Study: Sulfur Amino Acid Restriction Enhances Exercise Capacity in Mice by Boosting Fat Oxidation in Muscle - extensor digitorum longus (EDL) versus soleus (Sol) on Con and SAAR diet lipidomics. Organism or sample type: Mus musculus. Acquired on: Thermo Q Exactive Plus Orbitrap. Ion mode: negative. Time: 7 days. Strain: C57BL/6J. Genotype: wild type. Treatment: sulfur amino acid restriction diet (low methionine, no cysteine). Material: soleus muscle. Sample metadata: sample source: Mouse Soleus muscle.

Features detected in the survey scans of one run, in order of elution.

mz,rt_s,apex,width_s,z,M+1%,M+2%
493.345,668,3.3e5,10,-,-,-
872.566,668,2.4e5,11,1,58,-
791.451,668,2.1e5,10,1,52,-
830.555,668,1.9e5,13,-,-,-
791.487,668,1.8e5,10,1,40,-
827.427,668,1.7e5,10,1,56,85
569.479,668,1.3e5,15,-,-,-
567.517,669,9.9e5,8,1,44,9
445.255,669,5.5e5,10,1,24,-
385.186,669,3.7e5,11,-,-,-
259.816,669,3.1e5,60,-,-,-
566.521,669,2.9e5,8,-,-,-
282.098,669,2.8e5,6,-,-,-
446.084,669,2.5e5,8,-,-,-
341.179,669,1.8e5,8,-,-,-
554.386,669,1.7e5,10,-,-,-
940.592,669,1.7e5,28,-,-,-
600.485,669,1.7e5,8,-,-,-
344.285,669,1.5e5,11,-,-,-
610.512,669,1.3e5,11,-,-,-
466.369,671,9.7e5,10,1,44,-
442.090,671,8.1e5,8,1,21,87
585.487,671,6.9e5,8,1,36,-
981.860,671,5.2e5,11,1,71,-
838.524,671,3.2e5,31,1,54,-
667.490,671,2.2e5,7,-,-,-
502.346,671,2.0e5,7,-,-,-
609.510,671,2.0e5,20,-,-,-
511.274,671,1.9e5,8,-,-,-
321.280,671,1.9e5,25,-,-,-
399.215,671,1.9e5,8,-,-,-
617.381,671,1.9e5,8,-,-,-
529.365,671,1.8e5,10,-,-,-
922.581,671,1.8e5,18,1,55,-
377.236,671,1.7e5,8,-,-,-
527.258,671,1.7e5,11,-,-,-
590.362,671,1.7e5,6,-,-,-
366.226,671,1.4e5,10,-,-,-
495.406,671,1.3e5,27,-,-,-
794.498,672,6.9e5,14,1,45,-
292.025,672,2.2e5,58,-,-,-
463.012,672,2.1e5,49,-,-,-
818.535,672,1.6e5,14,-,-,-
527.395,672,1.5e5,21,-,-,-
875.585,672,1.4e5,31,-,-,-
465.009,672,1.4e5,55,-,-,-
355.265,674,5.0e5,10,1,24,-
638.441,674,3.5e5,10,1,36,-
399.252,674,2.3e5,20,-,-,-
615.443,674,1.9e5,8,1,48,-
281.095,675,8.1e5,14,-,-,-
551.504,675,2.6e5,10,1,37,-
779.506,675,1.3e5,18,-,-,-
573.487,675,1.3e5,6,-,-,-
463.416,676,4.4e5,22,1,32,-
878.556,676,2.5e5,20,-,-,-
463.319,676,1.3e5,8,-,-,-
605.406,678,3.1e5,10,1,40,-
310.275,678,3.0e5,8,-,-,-
437.400,678,2.8e5,15,1,27,-
281.403,678,2.3e5,10,-,-,-
536.387,678,1.5e5,10,-,-,-
983.566,678,1.5e5,18,1,58,-
453.338,678,1.3e5,18,-,-,-
418.296,679,3.8e5,10,1,26,-
468.089,679,3.8e5,10,1,27,66
223.029,679,2.3e5,13,-,-,-
776.487,679,1.6e5,17,1,52,-
618.478,679,1.4e5,13,-,-,-
884.565,679,1.3e5,17,1,44,-
501.408,681,4.2e5,11,1,32,29
823.532,681,2.3e5,18,1,33,-
547.434,681,1.7e5,10,1,37,-
678.981,681,1.7e5,65,-,-,-
453.395,681,1.3e5,27,-,-,-
528.427,682,3.2e5,11,1,33,-
628.271,682,1.3e5,8,-,-,-
865.503,683,1.1e6,10,1,55,16
535.473,683,7.1e5,17,1,40,-
820.513,683,4.8e5,17,1,47,-
817.503,685,9.6e5,10,1,48,16
323.296,685,6.9e5,13,1,24,-
769.503,685,5.6e5,10,1,46,14
389.270,685,4.0e5,11,1,28,-
598.469,685,1.9e5,17,1,35,-
427.322,685,1.2e5,13,-,-,-
626.272,686,7.8e5,11,1,30,-
481.463,686,2.3e5,11,1,34,-
425.364,686,1.5e5,11,-,-,-
841.504,686,1.4e5,10,1,60,-
355.286,688,8.4e5,18,1,23,-
655.422,688,4.4e5,20,1,37,-
793.504,688,1.4e5,11,-,-,-
509.421,688,1.4e5,17,-,-,-
386.270,688,1.3e5,8,-,-,-
311.296,689,1.1e6,25,1,25,-
257.819,689,8.6e5,60,-,-,-
255.822,689,8.1e5,62,-,-,-
539.504,689,4.9e5,8,1,46,-
969.861,689,4.6e5,10,1,68,23
433.255,689,3.9e5,8,1,21,-
908.602,689,3.3e5,10,1,45,-
430.090,689,2.9e5,8,-,-,-
432.087,689,2.8e5,8,-,-,-
561.487,689,2.4e5,8,1,47,-
201.802,690,2.7e5,60,-,-,-
607.422,690,1.7e5,11,-,-,-
466.073,692,4.3e5,11,1,25,62
957.591,692,1.8e5,13,-,-,-
319.264,693,2.4e5,39,-,-,-
403.264,693,1.7e5,11,-,-,-
782.498,693,1.6e5,20,1,52,-
296.260,693,1.4e5,8,-,-,-
509.458,695,4.5e5,10,1,30,-
931.594,695,1.6e5,10,1,54,-
588.468,695,1.3e5,13,-,-,-
383.353,695,1.2e5,44,-,-,-
369.301,696,9.4e5,13,1,23,-
593.515,696,2.5e5,24,1,46,-
343.264,696,1.7e5,25,-,-,-
762.510,696,1.3e5,11,-,-,-
479.447,697,1.1e6,10,1,31,-
778.503,697,4.8e5,17,1,46,-
425.307,697,1.8e5,8,1,32,-
406.278,697,1.3e5,10,-,-,-
542.443,697,1.3e5,7,-,-,-
623.526,699,3.2e5,21,1,49,-
339.302,699,1.6e5,9,-,-,-
579.133,699,1.3e5,11,-,-,-
409.369,700,3.2e5,11,1,24,-
745.503,700,2.0e5,13,1,45,-
806.534,702,5.3e5,10,1,52,14
565.521,702,3.0e5,14,1,40,-
487.328,702,2.0e5,62,-,-,-
523.401,702,1.9e5,11,1,34,-
411.385,702,1.4e5,10,-,-,-
734.311,703,5.3e5,10,1,32,-
337.312,703,3.8e5,11,1,25,-
595.531,703,3.1e5,11,1,38,-
357.280,703,1.9e5,14,-,-,-
876.598,705,5.7e5,18,1,54,-
346.284,705,3.3e5,16,-,-,-
750.306,705,2.1e5,10,1,38,-
693.472,705,1.3e5,10,-,-,-
515.214,705,1.3e5,14,-,-,-
872.567,705,1.2e5,11,1,50,-
859.588,706,1.2e6,46,1,69,24
699.506,707,1.4e5,14,1,38,-
654.303,710,1.2e6,11,1,30,6
915.548,710,7.4e5,10,1,55,15
321.280,710,1.3e5,14,-,-,-
611.414,710,1.3e5,16,-,-,-
896.566,712,6.0e5,11,1,50,-
918.520,712,1.8e5,8,1,63,-
891.504,712,1.2e5,10,1,58,-
518.243,713,6.6e5,8,1,33,18
537.251,713,2.4e5,10,1,37,-
911.503,713,1.9e5,7,1,79,44
830.497,713,1.3e5,11,1,82,-
385.169,714,4.3e5,10,1,26,15
439.214,714,3.8e5,10,1,31,-
706.016,714,2.7e5,62,-,-,-
908.602,714,2.6e5,20,-,-,-
385.156,714,2.0e5,7,-,-,-
781.566,714,1.3e5,6,1,70,-
795.519,716,1.7e5,11,-,-,-
407.314,716,1.6e5,7,-,-,-
455.552,716,1.5e5,8,-,-,-
463.379,717,3.5e5,8,-,-,-
719.487,717,2.6e5,8,-,-,-
469.101,717,2.0e5,7,-,-,-
709.010,717,1.9e5,62,-,-,-
353.306,717,1.7e5,8,-,-,-
513.343,719,6.8e5,7,-,-,-
734.310,719,6.7e5,7,-,-,-
467.104,719,2.5e5,10,-,-,-
575.505,719,2.0e5,7,-,-,-
402.301,720,1.2e6,10,1,35,-
565.243,720,1.1e6,6,-,-,-
442.110,720,9.2e5,14,-,-,-
567.240,720,8.6e5,6,-,-,-
739.519,720,8.5e5,6,1,52,-
566.245,720,6.7e5,6,-,-,-
219.855,720,6.2e5,14,-,-,-
958.560,720,5.8e5,12,-,-,-
457.143,720,5.4e5,15,-,-,-
490.147,720,5.1e5,17,-,-,-
977.773,721,6.9e5,12,-,-,-
460.145,721,6.9e5,12,-,-,-
685.395,721,6.5e5,10,1,23,-
341.109,721,6.5e5,15,-,-,-
613.539,721,6.2e5,8,-,-,-
468.149,721,5.2e5,6,-,-,-
881.518,721,5.1e5,12,-,-,-
463.146,721,3.5e5,14,-,-,-
814.502,721,3.4e5,10,-,-,-
282.809,723,1.1e6,10,-,-,-
945.573,723,1.1e6,10,1,92,-
389.268,723,9.7e5,8,-,-,-
416.317,723,8.9e5,11,-,-,-
